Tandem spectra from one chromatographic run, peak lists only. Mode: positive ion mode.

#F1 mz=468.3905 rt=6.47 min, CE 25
89.0603 99
100.0373 33
133.0861 90
185.0798 37
204.8698 48
221.2526 36
225.1587 40
230.0885 34
230.2641 66
283.1752 100

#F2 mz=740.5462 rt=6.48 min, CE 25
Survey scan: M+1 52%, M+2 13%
88.1127 100

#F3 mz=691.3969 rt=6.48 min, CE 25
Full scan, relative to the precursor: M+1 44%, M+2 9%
83.0029 1
184.0736 6
208.0247 1
470.5576 1
691.3973 100

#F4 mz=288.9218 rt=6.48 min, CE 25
90.9773 100
220.9346 40

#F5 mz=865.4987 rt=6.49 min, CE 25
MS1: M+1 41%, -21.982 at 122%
98.0670 2
124.9383 2
142.9485 3
155.0376 1
176.9923 1
373.2137 2
463.2210 7
481.2296 7
509.2073 6
527.2190 8
726.8070 2
865.4966 100

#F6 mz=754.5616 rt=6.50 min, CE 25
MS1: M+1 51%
102.1283 100
119.0859 14

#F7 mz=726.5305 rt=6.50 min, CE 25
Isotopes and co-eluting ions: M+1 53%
119.0859 100
129.0549 5
184.0733 6
653.4406 5

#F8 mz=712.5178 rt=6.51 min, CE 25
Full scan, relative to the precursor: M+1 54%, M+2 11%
119.0859 100
129.0549 4
653.4418 4

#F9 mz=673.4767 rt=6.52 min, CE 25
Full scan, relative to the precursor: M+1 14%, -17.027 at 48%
119.0859 100
120.0892 64
121.0923 15
656.4506 4

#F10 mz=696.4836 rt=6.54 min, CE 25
97.4817 17
117.9882 4
119.0859 100
119.2502 4
124.2188 4
159.4878 6

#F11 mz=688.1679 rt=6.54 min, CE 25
184.0737 100
212.2100 53
321.7686 50
336.8553 43
482.5059 55
494.1022 53

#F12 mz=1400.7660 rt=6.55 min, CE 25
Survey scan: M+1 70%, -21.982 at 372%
120.8541 6
230.7685 5
336.0672 29
704.5385 5
744.5295 5
884.6022 7
1087.6852 100
1088.6788 4
1179.6599 7
1382.7296 11
1400.7635 41

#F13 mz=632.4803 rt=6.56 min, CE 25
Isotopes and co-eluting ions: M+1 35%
97.4833 8
102.1283 100

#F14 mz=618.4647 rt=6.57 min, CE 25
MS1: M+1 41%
88.1127 100

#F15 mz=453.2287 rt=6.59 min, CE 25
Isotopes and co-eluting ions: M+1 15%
97.4838 16
102.1283 100

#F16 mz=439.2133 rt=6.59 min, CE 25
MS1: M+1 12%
88.1128 43
97.4823 14
102.1282 100
105.7811 8
106.6079 7
113.5552 7
351.8426 10
388.5637 8

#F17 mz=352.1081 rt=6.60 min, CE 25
89.8262 4
97.4841 9
102.1283 100

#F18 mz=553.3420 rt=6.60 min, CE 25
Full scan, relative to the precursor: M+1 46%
120.9599 17
182.0555 15
273.0738 16
497.2787 100
538.6168 18

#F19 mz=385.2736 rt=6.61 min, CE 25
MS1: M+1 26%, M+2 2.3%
79.0549 63
81.0708 58
91.0551 59
93.0705 69
95.0499 10
95.0861 42
105.0703 50
107.0861 39
109.1015 16
117.0706 29
119.0860 42
121.1014 17
131.0860 33
133.1015 30
143.0855 11
145.1012 28
147.1169 18
157.1020 10
159.1171 16
161.0986 9
185.1336 15
385.2729 100

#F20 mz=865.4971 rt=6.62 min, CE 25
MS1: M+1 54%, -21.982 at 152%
124.9383 2
463.2191 14
481.2303 4
509.2043 47
509.2769 3
527.2156 4
865.4976 100

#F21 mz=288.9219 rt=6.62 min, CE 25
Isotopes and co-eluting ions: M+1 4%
88.6156 4
90.3060 5
90.9773 100
97.4790 13
97.4856 11
105.1984 5
220.9346 37
230.6211 6
251.9610 5

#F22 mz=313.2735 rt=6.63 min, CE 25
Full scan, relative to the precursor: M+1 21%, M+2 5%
76.9662 15
81.0706 18
95.0859 29
313.2729 100

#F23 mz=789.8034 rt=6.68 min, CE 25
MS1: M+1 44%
123.0922 10
145.9967 5
184.0737 14
207.1601 12
225.1716 8
379.2882 6
408.0131 5
461.7745 5
503.9738 5
505.1927 5
516.1475 5
565.6409 9
585.8419 5
696.2405 5
705.7698 6
715.7037 6
743.5275 5
789.8044 100

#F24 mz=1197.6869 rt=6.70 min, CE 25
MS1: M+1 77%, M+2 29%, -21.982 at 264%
132.9872 8
226.0697 5
336.0666 100
884.6070 39
1179.6754 18
1197.6859 46

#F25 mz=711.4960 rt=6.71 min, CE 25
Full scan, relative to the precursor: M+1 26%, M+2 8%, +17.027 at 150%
126.8673 88
171.9933 82
238.2781 79
249.7755 93
363.1794 100

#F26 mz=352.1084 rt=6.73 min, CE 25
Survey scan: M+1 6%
102.1283 100
156.0057 7
158.0667 6

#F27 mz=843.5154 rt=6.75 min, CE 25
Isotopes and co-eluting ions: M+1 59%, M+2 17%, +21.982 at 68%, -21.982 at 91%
120.9664 12
176.9928 11
184.0736 9
230.2493 4
339.2888 31
385.2729 13
407.2563 12
425.2664 5
441.2358 16
459.2483 100
487.2198 15
505.2328 89
825.4943 9
843.5133 62

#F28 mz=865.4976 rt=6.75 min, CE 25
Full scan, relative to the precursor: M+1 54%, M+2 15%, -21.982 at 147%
463.1544 5
463.2199 91
509.2043 81
509.2758 5
865.4973 100

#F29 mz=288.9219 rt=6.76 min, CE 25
78.7692 4
86.2472 5
90.9772 100
97.4823 9
166.9187 5
220.9345 54

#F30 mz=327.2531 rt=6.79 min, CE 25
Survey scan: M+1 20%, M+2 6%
89.0602 75
97.1021 28
127.1119 100
133.0863 49
327.2518 74

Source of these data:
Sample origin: Homo sapiens
Acquired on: Thermo Q Exactive Orbitrap
Genotype: STBD1 knockdown (shSTBD1)
Medium: DMEM with 10% fetal bovine serum
Material: renal cancer cells
Extract: methanol-chloroform lipid extraction
Strain: RCC4
Method: positive ion mode
Project: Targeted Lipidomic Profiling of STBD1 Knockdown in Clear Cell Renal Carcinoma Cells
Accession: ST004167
